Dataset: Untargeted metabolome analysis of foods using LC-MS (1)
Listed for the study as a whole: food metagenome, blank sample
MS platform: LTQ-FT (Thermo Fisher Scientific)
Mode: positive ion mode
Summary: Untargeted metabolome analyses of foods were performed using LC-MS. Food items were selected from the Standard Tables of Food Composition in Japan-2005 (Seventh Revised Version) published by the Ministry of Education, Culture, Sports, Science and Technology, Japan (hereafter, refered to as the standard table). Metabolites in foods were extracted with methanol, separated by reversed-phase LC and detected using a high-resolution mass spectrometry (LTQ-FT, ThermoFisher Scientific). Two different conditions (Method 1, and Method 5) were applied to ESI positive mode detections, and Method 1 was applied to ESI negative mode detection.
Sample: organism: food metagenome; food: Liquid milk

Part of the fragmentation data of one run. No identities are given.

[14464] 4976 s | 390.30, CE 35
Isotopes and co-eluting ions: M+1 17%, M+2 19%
372.282 : 2.2%; 358.985 : 4.1%; 355.263 : 2.1%; 341.352 : 100.0%

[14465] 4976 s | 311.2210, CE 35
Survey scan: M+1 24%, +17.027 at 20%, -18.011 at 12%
293.165 : 100.0%; 275.249 : 15.0%; 253.157 : 5.4%; 251.229 : 4.7%; 239.131 : 3.6%; 225.168 : 2.8%; 194.967 : 4.5%; 181.112 : 4.4%; 168.815 : 4.6%

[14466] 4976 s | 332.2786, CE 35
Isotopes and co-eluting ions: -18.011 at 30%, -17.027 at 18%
317.186 : 17.6%; 315.136 : 100.0%; 314.342 : 25.5%; 297.235 : 20.2%; 287.238 : 15.0%; 279.280 : 40.9%; 260.225 : 24.7%; 257.129 : 12.6%; 253.179 : 16.8%; 198.901 : 58.2%; 176.035 : 10.1%; 175.031 : 63.2%; 139.064 : 10.7%; 136.911 : 25.7%

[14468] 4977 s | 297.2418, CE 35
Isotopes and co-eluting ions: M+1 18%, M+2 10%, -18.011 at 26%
279.901 : 3.1%; 279.208 : 100.0%; 261.280 : 14.1%; 251.149 : 4.0%; 239.281 : 12.8%; 237.028 : 4.8%; 203.121 : 3.5%; 197.090 : 4.2%; 182.776 : 4.1%; 165.063 : 3.0%; 161.171 : 3.6%; 140.889 : 2.7%

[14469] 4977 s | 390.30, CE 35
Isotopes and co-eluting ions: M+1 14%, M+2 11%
358.793 : 6.2%; 355.250 : 2.4%; 341.288 : 100.0%

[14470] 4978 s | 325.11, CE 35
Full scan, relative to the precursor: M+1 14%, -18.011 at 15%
307.260 : 20.3%; 288.937 : 15.9%; 271.089 : 3.9%; 269.229 : 65.0%; 268.160 : 100.0%; 213.112 : 3.0%; 162.948 : 2.5%

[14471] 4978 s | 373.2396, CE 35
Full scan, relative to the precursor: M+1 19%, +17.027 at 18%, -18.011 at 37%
355.180 : 100.0%; 338.224 : 13.4%; 326.850 : 14.7%; 299.887 : 22.3%; 279.333 : 61.8%; 271.102 : 9.1%; 270.112 : 10.9%; 265.164 : 16.6%; 250.962 : 18.7%; 233.231 : 11.0%; 211.146 : 9.6%; 188.854 : 40.9%; 175.055 : 10.6%; 119.102 : 8.0%

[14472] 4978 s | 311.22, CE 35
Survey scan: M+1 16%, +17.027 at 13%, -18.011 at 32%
293.223 : 100.0%; 275.235 : 12.5%; 266.995 : 2.0%; 253.098 : 2.5%; 237.139 : 4.6%; 211.143 : 2.2%; 197.095 : 2.4%; 185.093 : 2.3%

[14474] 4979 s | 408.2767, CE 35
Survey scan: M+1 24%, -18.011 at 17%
390.967 : 33.4%; 390.137 : 100.0%; 372.937 : 63.2%; 362.246 : 15.9%; 355.254 : 24.2%; 349.149 : 14.8%; 341.237 : 67.7%; 338.996 : 26.3%; 318.982 : 76.2%; 265.195 : 38.7%; 257.233 : 37.7%; 240.986 : 35.9%; 199.212 : 32.3%; 165.027 : 16.9%

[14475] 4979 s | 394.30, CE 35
376.250 : 33.3%; 359.099 : 29.4%; 352.905 : 8.4%; 348.690 : 5.8%; 341.329 : 100.0%; 304.921 : 4.8%; 281.244 : 11.5%; 280.337 : 5.6%; 271.249 : 5.8%; 247.303 : 23.4%; 241.131 : 12.6%; 187.057 : 12.6%; 141.031 : 11.5%; 99.056 : 16.7%

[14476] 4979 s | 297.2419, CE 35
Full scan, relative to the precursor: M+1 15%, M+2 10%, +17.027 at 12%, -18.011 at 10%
279.273 : 100.0%; 261.051 : 3.3%; 239.206 : 11.4%; 237.125 : 2.4%; 221.200 : 3.1%; 211.214 : 2.3%; 197.185 : 5.7%; 195.115 : 2.2%

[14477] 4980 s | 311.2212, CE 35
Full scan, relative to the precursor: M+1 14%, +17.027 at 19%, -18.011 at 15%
293.264 : 100.0%; 277.261 : 2.7%; 275.243 : 17.9%; 267.000 : 2.7%; 253.222 : 5.3%; 233.180 : 2.1%; 225.140 : 2.9%; 194.922 : 2.7%; 183.062 : 2.6%

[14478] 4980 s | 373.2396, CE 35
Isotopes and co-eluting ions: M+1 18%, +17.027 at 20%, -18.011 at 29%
356.190 : 13.8%; 355.181 : 100.0%; 328.014 : 12.9%; 327.203 : 10.1%; 319.336 : 11.3%; 312.369 : 17.9%; 281.337 : 21.6%; 271.123 : 7.0%; 265.249 : 29.3%; 253.103 : 5.0%; 241.174 : 4.6%; 232.987 : 11.7%; 225.228 : 5.5%; 157.076 : 8.6%

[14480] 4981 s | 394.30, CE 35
385.105 : 11.9%; 377.255 : 18.6%; 376.457 : 72.5%; 358.212 : 7.8%; 353.816 : 18.4%; 353.202 : 37.1%; 341.256 : 100.0%; 336.386 : 14.9%; 323.303 : 33.7%; 271.100 : 19.7%; 208.888 : 7.7%; 207.115 : 14.7%; 171.214 : 10.2%; 156.949 : 9.9%

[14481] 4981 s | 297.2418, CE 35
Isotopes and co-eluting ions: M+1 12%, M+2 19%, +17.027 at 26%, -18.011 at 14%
279.245 : 100.0%; 261.219 : 4.4%; 243.197 : 3.8%; 239.235 : 17.1%; 237.261 : 2.9%; 225.176 : 3.9%; 197.006 : 4.5%

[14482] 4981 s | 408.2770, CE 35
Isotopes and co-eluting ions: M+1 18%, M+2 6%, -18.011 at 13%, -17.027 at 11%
391.298 : 15.3%; 390.280 : 88.7%; 381.278 : 44.2%; 341.287 : 100.0%; 331.324 : 7.5%; 325.186 : 7.6%; 323.327 : 25.5%; 281.249 : 8.7%; 255.192 : 10.1%; 184.832 : 8.8%; 179.063 : 42.8%; 167.893 : 11.9%; 142.837 : 16.3%; 124.132 : 7.0%

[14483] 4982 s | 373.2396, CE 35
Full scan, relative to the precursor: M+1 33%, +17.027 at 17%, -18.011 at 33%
356.223 : 7.7%; 355.181 : 100.0%; 346.233 : 10.6%; 337.163 : 16.4%; 334.671 : 9.0%; 324.212 : 10.5%; 323.239 : 9.6%; 311.368 : 28.3%; 310.317 : 11.0%; 302.969 : 12.7%; 282.735 : 14.6%; 281.350 : 9.9%; 279.290 : 49.4%; 161.104 : 24.2%

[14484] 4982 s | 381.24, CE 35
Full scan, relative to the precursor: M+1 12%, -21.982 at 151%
364.301 : 3.9%; 363.324 : 100.0%; 330.390 : 4.5%; 300.831 : 2.4%; 291.326 : 3.5%; 263.203 : 2.9%

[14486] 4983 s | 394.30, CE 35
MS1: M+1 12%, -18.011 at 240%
376.100 : 32.6%; 371.027 : 11.4%; 353.185 : 15.5%; 351.371 : 15.8%; 341.346 : 100.0%; 333.231 : 15.2%; 247.307 : 10.5%; 241.987 : 6.7%; 184.208 : 4.5%

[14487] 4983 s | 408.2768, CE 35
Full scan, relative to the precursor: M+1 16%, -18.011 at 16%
391.289 : 36.8%; 373.247 : 28.1%; 359.268 : 33.7%; 341.356 : 100.0%; 336.418 : 29.9%; 331.305 : 14.0%; 323.242 : 38.2%; 290.240 : 12.4%; 271.074 : 14.3%; 269.331 : 13.8%; 265.191 : 35.4%; 229.202 : 17.9%; 185.144 : 20.6%; 173.010 : 21.3%

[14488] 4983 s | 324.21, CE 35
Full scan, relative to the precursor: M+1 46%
268.197 : 100.0%

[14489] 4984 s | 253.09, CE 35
238.175 : 10.4%; 235.107 : 100.0%; 225.143 : 42.5%; 211.080 : 18.0%; 207.000 : 10.4%; 197.173 : 6.0%; 194.766 : 13.4%; 175.078 : 8.4%; 169.134 : 17.4%; 165.096 : 9.1%; 151.074 : 54.8%; 149.123 : 4.9%; 108.980 : 5.8%; 105.106 : 6.4%

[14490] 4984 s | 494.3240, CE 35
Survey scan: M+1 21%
476.436 : 100.0%; 448.271 : 2.6%; 440.940 : 5.7%; 440.155 : 6.3%; 439.201 : 2.8%; 395.232 : 3.8%; 380.225 : 7.7%; 371.067 : 2.3%; 336.288 : 9.4%; 215.060 : 5.0%; 183.902 : 24.9%; 170.163 : 3.8%

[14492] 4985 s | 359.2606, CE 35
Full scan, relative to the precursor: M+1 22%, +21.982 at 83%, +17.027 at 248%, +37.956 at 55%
350.253 : 2.0%; 341.267 : 100.0%; 330.012 : 3.0%; 323.319 : 3.1%; 299.956 : 2.3%; 264.209 : 2.3%; 247.278 : 4.6%; 245.220 : 4.2%

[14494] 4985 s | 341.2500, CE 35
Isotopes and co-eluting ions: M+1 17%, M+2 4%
325.291 : 100.0%; 300.289 : 2.2%; 294.234 : 2.2%; 259.045 : 7.8%; 247.203 : 2.2%

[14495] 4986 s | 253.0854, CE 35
239.068 : 10.1%; 235.154 : 100.0%; 231.841 : 6.5%; 225.157 : 27.2%; 223.186 : 11.9%; 217.136 : 51.7%; 211.106 : 7.9%; 206.951 : 13.5%; 197.232 : 8.6%; 193.074 : 8.0%; 177.047 : 10.5%; 165.105 : 13.4%; 155.002 : 7.8%; 150.993 : 37.3%

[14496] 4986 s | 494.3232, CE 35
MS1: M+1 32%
476.435 : 100.0%; 453.207 : 2.1%; 392.322 : 2.6%; 385.326 : 2.0%; 381.173 : 3.2%; 374.330 : 2.2%; 257.822 : 2.4%; 223.202 : 2.6%; 183.939 : 17.5%

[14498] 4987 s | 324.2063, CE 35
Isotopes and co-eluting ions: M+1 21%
268.115 : 100.0%; 212.106 : 2.8%

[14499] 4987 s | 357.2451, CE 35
341.258 : 100.0%; 331.202 : 5.2%; 328.188 : 2.9%; 323.211 : 4.8%; 265.334 : 21.6%; 251.156 : 29.8%; 233.290 : 4.9%

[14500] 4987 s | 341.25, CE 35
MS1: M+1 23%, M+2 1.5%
325.216 : 100.0%; 311.381 : 3.2%; 307.235 : 8.5%; 301.156 : 2.1%; 294.336 : 2.1%; 259.197 : 8.9%

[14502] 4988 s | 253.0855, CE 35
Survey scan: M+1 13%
251.145 : 12.3%; 235.139 : 63.2%; 217.160 : 100.0%; 198.943 : 7.3%; 167.175 : 68.9%; 151.042 : 84.0%

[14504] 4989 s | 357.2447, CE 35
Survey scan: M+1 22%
341.249 : 100.0%; 323.331 : 3.8%; 315.097 : 4.2%; 265.291 : 11.9%; 251.267 : 13.8%

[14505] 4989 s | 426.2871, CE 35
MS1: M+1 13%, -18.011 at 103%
417.666 : 5.2%; 417.036 : 16.2%; 408.969 : 9.0%; 408.042 : 100.0%; 395.117 : 4.3%; 367.247 : 4.1%; 353.977 : 5.0%; 328.248 : 7.1%; 305.359 : 4.8%; 281.233 : 8.6%; 265.138 : 4.5%; 247.278 : 4.2%; 227.967 : 10.5%; 173.154 : 9.6%

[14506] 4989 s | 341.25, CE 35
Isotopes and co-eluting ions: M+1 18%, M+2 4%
325.281 : 100.0%; 311.234 : 3.2%; 307.300 : 4.0%; 259.162 : 4.8%; 247.297 : 2.1%

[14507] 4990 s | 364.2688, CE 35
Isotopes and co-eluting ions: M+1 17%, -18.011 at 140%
355.418 : 17.8%; 354.808 : 31.2%; 348.056 : 14.0%; 347.161 : 100.0%; 345.942 : 57.9%; 329.155 : 30.2%; 311.295 : 15.5%; 305.170 : 55.0%; 262.192 : 52.0%; 211.190 : 23.4%; 203.141 : 27.1%; 151.023 : 14.8%; 118.837 : 13.8%; 117.980 : 16.4%

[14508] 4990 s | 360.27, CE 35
343.158 : 33.1%; 342.275 : 100.0%; 341.391 : 24.7%; 328.837 : 24.1%; 325.118 : 10.5%; 311.166 : 33.3%; 293.063 : 12.0%; 275.235 : 29.2%; 252.299 : 16.3%; 231.136 : 10.2%; 185.067 : 10.4%; 156.968 : 8.4%; 137.098 : 14.9%; 123.118 : 18.4%

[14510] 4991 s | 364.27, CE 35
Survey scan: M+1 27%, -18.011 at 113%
347.207 : 52.1%; 345.666 : 16.3%; 333.333 : 9.7%; 328.794 : 17.8%; 318.750 : 7.6%; 305.140 : 100.0%; 284.228 : 9.4%; 279.152 : 14.8%; 277.291 : 12.4%; 237.292 : 10.4%; 202.928 : 10.9%; 201.091 : 17.0%; 193.153 : 15.4%; 149.087 : 13.1%

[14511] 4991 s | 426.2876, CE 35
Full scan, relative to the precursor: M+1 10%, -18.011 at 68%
416.857 : 8.4%; 409.158 : 25.3%; 408.193 : 100.0%; 390.281 : 5.4%; 380.151 : 14.9%; 367.330 : 7.4%; 365.448 : 5.6%; 361.158 : 5.6%; 335.953 : 5.7%; 314.335 : 5.7%; 270.280 : 6.6%; 256.084 : 6.9%; 254.061 : 10.6%; 201.013 : 6.3%

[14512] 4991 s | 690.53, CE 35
673.112 : 100.0%; 671.759 : 91.9%; 669.578 : 72.6%; 637.230 : 33.1%; 526.184 : 14.1%

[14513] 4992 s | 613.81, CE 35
604.787 : 95.4%; 595.808 : 49.4%; 564.069 : 32.5%; 543.031 : 24.1%; 536.636 : 44.3%; 518.376 : 72.6%; 516.394 : 72.6%; 497.395 : 42.7%; 492.231 : 22.0%; 440.987 : 29.2%; 435.838 : 100.0%

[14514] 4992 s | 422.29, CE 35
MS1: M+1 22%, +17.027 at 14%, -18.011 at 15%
405.132 : 30.4%; 404.376 : 48.5%; 403.761 : 18.4%; 391.162 : 22.3%; 387.064 : 40.8%; 377.077 : 9.9%; 373.338 : 29.1%; 359.300 : 16.2%; 357.092 : 16.5%; 276.700 : 14.1%; 265.258 : 100.0%; 247.115 : 15.8%; 204.880 : 13.7%; 177.134 : 10.8%

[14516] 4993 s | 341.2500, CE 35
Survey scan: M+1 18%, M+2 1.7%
323.252 : 100.0%; 247.261 : 5.6%; 161.056 : 2.7%; 147.057 : 3.1%

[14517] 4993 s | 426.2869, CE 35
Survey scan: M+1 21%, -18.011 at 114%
411.313 : 40.6%; 409.325 : 11.8%; 408.178 : 60.0%; 407.383 : 100.0%; 391.215 : 65.1%; 358.220 : 22.4%; 336.829 : 14.1%; 327.186 : 28.8%; 322.306 : 9.7%; 306.200 : 13.4%; 259.046 : 16.8%; 241.300 : 24.3%; 225.195 : 10.5%; 152.992 : 13.2%

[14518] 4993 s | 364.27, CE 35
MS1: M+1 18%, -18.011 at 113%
346.819 : 100.0%; 329.330 : 14.7%; 328.408 : 27.6%; 305.206 : 22.0%; 303.148 : 14.4%; 281.816 : 10.1%; 262.080 : 25.1%; 237.123 : 10.2%; 203.085 : 20.3%; 200.957 : 14.8%; 195.028 : 9.3%; 175.112 : 20.1%; 135.145 : 23.0%; 131.142 : 10.1%

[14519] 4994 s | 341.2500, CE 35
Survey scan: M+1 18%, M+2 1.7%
325.283 : 3.5%; 324.312 : 100.0%; 323.320 : 10.3%; 311.072 : 5.4%; 293.219 : 3.6%; 248.246 : 3.1%; 247.235 : 2.3%

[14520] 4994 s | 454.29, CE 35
436.265 : 13.1%; 408.193 : 3.2%; 313.323 : 100.0%

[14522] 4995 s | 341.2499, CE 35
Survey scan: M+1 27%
323.281 : 100.0%; 305.268 : 2.4%; 247.305 : 3.5%

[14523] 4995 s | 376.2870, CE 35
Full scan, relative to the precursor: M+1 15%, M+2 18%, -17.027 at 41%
359.071 : 58.3%; 358.192 : 9.8%; 345.003 : 5.3%; 341.209 : 100.0%; 327.184 : 13.1%; 316.086 : 7.1%; 261.241 : 3.1%; 183.004 : 3.4%; 137.869 : 2.3%

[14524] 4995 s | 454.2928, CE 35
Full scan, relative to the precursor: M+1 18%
436.258 : 9.6%; 313.338 : 100.0%; 197.097 : 2.8%

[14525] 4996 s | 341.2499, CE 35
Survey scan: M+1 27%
325.370 : 2.0%; 324.285 : 100.0%; 323.351 : 6.9%; 311.346 : 9.6%; 307.017 : 2.0%; 306.182 : 3.8%; 300.345 : 2.8%; 293.095 : 11.1%; 259.243 : 2.1%; 247.927 : 5.4%

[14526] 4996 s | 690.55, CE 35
654.358 : 17.7%; 652.405 : 68.8%; 644.230 : 25.4%; 533.061 : 44.1%; 510.026 : 78.5%; 391.763 : 35.0%; 373.055 : 100.0%; 306.020 : 29.6%; 297.313 : 59.7%; 295.160 : 67.8%; 221.268 : 16.2%

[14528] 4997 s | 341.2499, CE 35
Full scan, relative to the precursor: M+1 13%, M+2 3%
323.284 : 100.0%; 247.213 : 3.7%; 231.145 : 2.0%; 161.016 : 2.1%

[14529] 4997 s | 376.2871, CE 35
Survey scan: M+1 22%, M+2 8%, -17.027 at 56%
366.660 : 5.9%; 359.021 : 38.6%; 358.321 : 31.1%; 341.282 : 100.0%; 330.877 : 2.3%; 327.288 : 9.5%; 312.200 : 2.4%; 311.341 : 3.1%; 305.205 : 6.6%; 269.751 : 2.6%; 255.282 : 3.2%; 243.269 : 2.9%; 214.069 : 2.5%; 205.127 : 3.0%

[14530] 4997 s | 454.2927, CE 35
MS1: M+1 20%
436.237 : 11.1%; 313.292 : 100.0%

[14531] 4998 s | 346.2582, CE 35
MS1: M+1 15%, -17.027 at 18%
329.068 : 79.7%; 328.137 : 100.0%; 315.249 : 40.1%; 311.217 : 19.5%; 293.267 : 19.5%; 279.293 : 18.6%; 275.164 : 32.3%; 253.257 : 33.6%; 235.230 : 12.7%; 225.206 : 14.7%; 155.106 : 13.9%; 153.058 : 13.9%; 151.142 : 14.7%; 126.975 : 13.1%

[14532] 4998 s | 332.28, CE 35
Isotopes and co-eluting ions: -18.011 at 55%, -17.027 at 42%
315.129 : 100.0%; 313.882 : 97.5%; 301.041 : 23.6%; 297.061 : 10.7%; 290.928 : 17.8%; 282.703 : 13.5%; 279.205 : 63.6%; 271.172 : 12.8%; 258.206 : 39.3%; 253.185 : 13.8%; 239.100 : 34.1%; 233.154 : 28.4%; 201.034 : 15.7%; 171.043 : 23.1%

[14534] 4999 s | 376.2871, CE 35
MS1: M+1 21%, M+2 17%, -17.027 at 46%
359.047 : 38.6%; 357.866 : 35.2%; 345.227 : 20.3%; 341.418 : 100.0%; 340.788 : 33.4%; 327.315 : 26.1%; 313.039 : 28.2%; 304.377 : 5.2%; 300.270 : 4.2%; 269.046 : 8.4%; 230.814 : 8.4%; 211.068 : 18.6%; 186.176 : 2.7%; 182.878 : 6.1%

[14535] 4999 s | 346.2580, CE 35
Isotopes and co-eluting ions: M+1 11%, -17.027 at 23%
337.725 : 13.2%; 329.134 : 62.2%; 328.349 : 100.0%; 315.015 : 17.3%; 310.280 : 23.8%; 297.043 : 24.1%; 253.098 : 22.4%; 251.270 : 26.8%; 235.177 : 19.9%; 193.191 : 15.6%; 178.975 : 9.7%; 155.081 : 13.6%; 150.965 : 10.0%; 132.995 : 14.2%

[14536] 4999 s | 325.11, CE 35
307.130 : 9.6%; 288.947 : 11.4%; 271.179 : 3.7%; 269.220 : 57.7%; 268.174 : 100.0%; 213.118 : 2.0%; 212.070 : 5.4%

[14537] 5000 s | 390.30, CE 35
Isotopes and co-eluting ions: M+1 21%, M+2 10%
358.954 : 5.6%; 341.244 : 100.0%

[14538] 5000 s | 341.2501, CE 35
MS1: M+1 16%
325.048 : 26.0%; 323.809 : 100.0%; 314.308 : 14.3%; 311.239 : 40.6%; 307.215 : 16.5%; 306.332 : 16.1%; 293.265 : 65.4%; 289.102 : 44.8%; 257.250 : 12.6%; 246.849 : 13.2%; 190.058 : 21.6%; 163.080 : 30.4%; 123.128 : 19.8%; 121.100 : 13.4%

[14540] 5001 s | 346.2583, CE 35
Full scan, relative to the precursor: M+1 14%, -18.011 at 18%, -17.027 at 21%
328.897 : 43.4%; 328.069 : 100.0%; 311.083 : 24.7%; 310.186 : 61.6%; 293.300 : 36.1%; 289.693 : 20.0%; 279.874 : 19.8%; 279.105 : 14.7%; 253.234 : 31.2%; 219.162 : 19.1%; 209.222 : 32.9%; 193.231 : 22.9%; 187.203 : 18.7%; 135.009 : 15.5%

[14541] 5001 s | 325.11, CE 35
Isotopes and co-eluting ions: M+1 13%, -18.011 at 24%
307.259 : 16.6%; 288.934 : 24.9%; 271.076 : 5.4%; 269.185 : 72.9%; 268.217 : 100.0%; 258.831 : 4.8%; 253.021 : 4.9%; 212.041 : 3.4%

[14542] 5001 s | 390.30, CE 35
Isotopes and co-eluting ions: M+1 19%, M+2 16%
359.073 : 5.9%; 355.318 : 5.4%; 341.336 : 100.0%

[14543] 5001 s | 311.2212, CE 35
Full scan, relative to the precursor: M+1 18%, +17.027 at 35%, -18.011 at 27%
293.156 : 100.0%; 275.159 : 13.7%; 253.163 : 2.6%; 221.025 : 2.2%; 211.154 : 4.6%

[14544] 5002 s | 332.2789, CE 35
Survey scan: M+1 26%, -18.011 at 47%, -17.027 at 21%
323.389 : 96.0%; 314.995 : 99.7%; 314.266 : 86.6%; 285.943 : 65.5%; 283.242 : 75.7%; 279.323 : 45.1%; 260.317 : 47.0%; 246.979 : 100.0%; 237.063 : 87.4%; 225.200 : 59.7%; 213.050 : 75.3%; 160.923 : 53.4%; 132.931 : 46.3%; 123.010 : 92.7%

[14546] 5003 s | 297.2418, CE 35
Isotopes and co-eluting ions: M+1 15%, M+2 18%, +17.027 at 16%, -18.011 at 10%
279.211 : 100.0%; 239.250 : 11.4%; 237.192 : 5.7%; 233.295 : 2.1%; 225.036 : 2.8%; 221.108 : 5.9%; 215.124 : 2.1%; 196.978 : 7.9%; 183.124 : 4.6%; 123.128 : 4.3%; 121.089 : 3.3%

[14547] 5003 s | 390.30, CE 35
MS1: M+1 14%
372.416 : 2.3%; 355.035 : 2.5%; 341.255 : 100.0%; 304.713 : 2.2%

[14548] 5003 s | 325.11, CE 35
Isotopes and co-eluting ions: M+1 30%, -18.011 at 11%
307.153 : 11.5%; 288.777 : 9.4%; 271.017 : 2.6%; 269.269 : 57.5%; 268.200 : 100.0%; 212.072 : 4.1%

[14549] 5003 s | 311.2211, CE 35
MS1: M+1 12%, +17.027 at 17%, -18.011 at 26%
295.067 : 2.6%; 293.240 : 100.0%; 275.305 : 13.3%; 253.060 : 3.1%; 211.192 : 3.9%

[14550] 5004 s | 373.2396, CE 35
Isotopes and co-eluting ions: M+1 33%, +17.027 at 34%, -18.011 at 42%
355.358 : 100.0%; 337.367 : 5.3%; 327.389 : 6.3%; 324.267 : 6.7%; 312.154 : 3.1%; 283.218 : 6.0%; 281.208 : 19.2%; 279.187 : 9.6%; 265.184 : 10.2%; 263.247 : 7.5%; 211.139 : 3.9%; 193.963 : 3.5%; 187.138 : 4.3%; 161.123 : 8.9%

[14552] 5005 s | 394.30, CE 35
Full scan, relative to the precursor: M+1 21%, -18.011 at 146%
377.158 : 22.4%; 376.157 : 16.4%; 362.973 : 27.3%; 353.145 : 25.4%; 345.391 : 11.6%; 341.424 : 100.0%; 335.208 : 13.8%; 304.156 : 19.5%; 295.104 : 19.2%; 264.000 : 11.9%; 243.151 : 14.2%; 229.228 : 12.3%; 201.052 : 14.3%; 163.140 : 11.3%

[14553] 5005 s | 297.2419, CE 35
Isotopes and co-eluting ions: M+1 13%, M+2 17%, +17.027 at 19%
279.229 : 100.0%; 261.247 : 3.4%; 243.151 : 2.0%; 239.110 : 12.3%; 219.131 : 3.5%; 210.937 : 3.4%; 197.092 : 9.2%; 185.184 : 2.9%; 153.125 : 4.9%; 148.921 : 2.6%

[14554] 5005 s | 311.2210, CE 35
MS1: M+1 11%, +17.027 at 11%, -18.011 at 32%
293.181 : 100.0%; 275.164 : 10.7%; 253.127 : 6.4%; 237.226 : 3.8%; 233.159 : 3.0%; 227.227 : 3.2%; 197.041 : 3.1%; 181.133 : 2.8%; 163.145 : 2.0%

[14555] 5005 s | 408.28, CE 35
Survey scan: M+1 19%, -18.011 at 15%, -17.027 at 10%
391.162 : 23.7%; 390.306 : 100.0%; 389.271 : 17.4%; 376.728 : 7.9%; 372.977 : 11.5%; 362.187 : 11.1%; 343.142 : 10.9%; 341.423 : 87.5%; 318.810 : 25.8%; 296.851 : 11.3%; 289.174 : 9.7%; 265.060 : 25.7%; 253.197 : 10.2%; 145.020 : 9.0%

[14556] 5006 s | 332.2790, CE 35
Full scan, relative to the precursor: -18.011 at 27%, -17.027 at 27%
315.232 : 17.5%; 314.032 : 61.2%; 301.289 : 21.8%; 297.166 : 32.9%; 289.728 : 19.6%; 283.304 : 20.8%; 279.198 : 100.0%; 261.220 : 33.6%; 256.111 : 18.7%; 221.029 : 40.9%; 188.904 : 26.2%; 155.190 : 22.7%; 125.141 : 18.8%; 120.944 : 19.2%

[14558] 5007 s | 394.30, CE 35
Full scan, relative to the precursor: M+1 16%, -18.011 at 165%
377.314 : 14.4%; 376.411 : 100.0%; 366.423 : 6.8%; 359.221 : 8.1%; 353.414 : 20.3%; 345.306 : 8.3%; 341.317 : 28.8%; 313.202 : 16.1%; 271.101 : 33.9%; 260.970 : 6.2%; 250.123 : 5.8%; 228.881 : 7.0%; 171.128 : 8.6%; 161.116 : 12.2%

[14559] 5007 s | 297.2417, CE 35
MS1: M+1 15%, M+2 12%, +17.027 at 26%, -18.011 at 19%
279.171 : 100.0%; 261.070 : 5.9%; 251.207 : 3.6%; 243.163 : 3.5%; 239.149 : 9.5%; 225.116 : 3.9%; 221.222 : 4.4%; 197.016 : 5.0%; 183.010 : 3.2%; 169.197 : 3.7%

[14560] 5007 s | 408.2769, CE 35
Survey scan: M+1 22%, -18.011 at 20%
391.305 : 14.2%; 390.250 : 100.0%; 367.324 : 11.5%; 359.011 : 22.9%; 355.192 : 30.3%; 341.095 : 87.9%; 318.283 : 12.1%; 299.281 : 14.4%; 265.306 : 16.9%; 241.160 : 22.2%; 225.242 : 13.9%; 221.084 : 22.3%; 183.179 : 37.6%; 151.053 : 13.6%

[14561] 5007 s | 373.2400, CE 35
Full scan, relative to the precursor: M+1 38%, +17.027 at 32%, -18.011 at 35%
356.150 : 6.1%; 355.265 : 100.0%; 337.187 : 6.6%; 330.311 : 4.5%; 327.356 : 8.4%; 285.116 : 5.7%; 281.239 : 25.3%; 279.265 : 16.1%; 271.332 : 4.6%; 265.184 : 9.3%; 257.125 : 4.0%; 243.232 : 8.2%; 159.015 : 3.9%; 142.934 : 5.4%

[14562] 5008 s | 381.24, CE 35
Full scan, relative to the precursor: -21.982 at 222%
371.696 : 4.1%; 364.306 : 12.2%; 363.232 : 100.0%; 345.066 : 7.0%; 340.033 : 7.2%; 337.370 : 10.1%; 309.974 : 4.0%; 297.145 : 3.0%; 291.178 : 3.7%; 265.961 : 2.1%; 170.816 : 4.4%

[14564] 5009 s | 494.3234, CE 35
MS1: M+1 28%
476.436 : 100.0%; 380.994 : 3.7%; 313.050 : 2.8%; 278.755 : 2.9%; 184.027 : 27.2%

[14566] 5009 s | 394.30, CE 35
376.383 : 60.4%; 359.056 : 10.4%; 341.329 : 100.0%; 338.117 : 12.2%; 283.171 : 12.6%; 271.146 : 19.3%; 240.297 : 16.9%; 179.170 : 15.3%; 139.032 : 18.8%; 109.108 : 21.4%

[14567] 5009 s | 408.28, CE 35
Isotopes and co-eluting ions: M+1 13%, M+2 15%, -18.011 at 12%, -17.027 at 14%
391.244 : 64.9%; 390.434 : 100.0%; 389.724 : 50.2%; 385.949 : 23.7%; 377.154 : 22.2%; 372.829 : 20.6%; 366.898 : 26.2%; 359.007 : 62.7%; 352.278 : 27.8%; 348.217 : 42.3%; 323.340 : 91.1%; 257.205 : 39.4%; 255.140 : 27.0%; 144.966 : 31.8%

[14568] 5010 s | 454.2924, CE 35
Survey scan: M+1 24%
437.294 : 16.5%; 436.340 : 2.3%; 400.210 : 2.7%; 314.323 : 100.0%; 313.254 : 22.1%; 258.196 : 2.4%; 188.079 : 2.4%

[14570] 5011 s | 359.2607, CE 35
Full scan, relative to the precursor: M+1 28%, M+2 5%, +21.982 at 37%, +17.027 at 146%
342.259 : 3.7%; 341.262 : 100.0%; 329.898 : 2.2%; 323.217 : 3.8%; 315.261 : 5.6%; 296.306 : 4.1%; 265.213 : 4.5%; 246.975 : 3.1%; 191.176 : 7.1%; 188.812 : 2.2%; 181.223 : 5.1%; 132.887 : 5.0%; 125.021 : 2.4%

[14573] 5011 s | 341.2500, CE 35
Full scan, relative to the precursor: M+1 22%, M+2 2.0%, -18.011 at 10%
325.287 : 100.0%; 307.166 : 4.3%; 294.347 : 3.4%

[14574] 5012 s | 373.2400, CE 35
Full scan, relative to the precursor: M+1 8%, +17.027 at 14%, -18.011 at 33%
355.266 : 100.0%; 341.349 : 5.5%; 337.328 : 13.7%; 319.277 : 4.6%; 313.225 : 4.7%; 285.207 : 3.3%; 283.307 : 10.4%; 280.776 : 5.0%; 279.221 : 19.6%; 233.071 : 3.4%; 212.962 : 3.9%; 172.992 : 13.1%; 161.062 : 9.7%; 119.141 : 5.9%

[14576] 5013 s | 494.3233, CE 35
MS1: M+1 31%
477.080 : 4.4%; 476.389 : 100.0%; 184.067 : 18.0%

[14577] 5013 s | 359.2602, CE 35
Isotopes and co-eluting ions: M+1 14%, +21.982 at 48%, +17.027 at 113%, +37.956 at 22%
341.250 : 100.0%; 323.285 : 3.8%; 265.295 : 6.4%; 251.244 : 13.3%

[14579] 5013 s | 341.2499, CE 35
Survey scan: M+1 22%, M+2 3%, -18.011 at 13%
325.251 : 100.0%; 137.161 : 2.2%
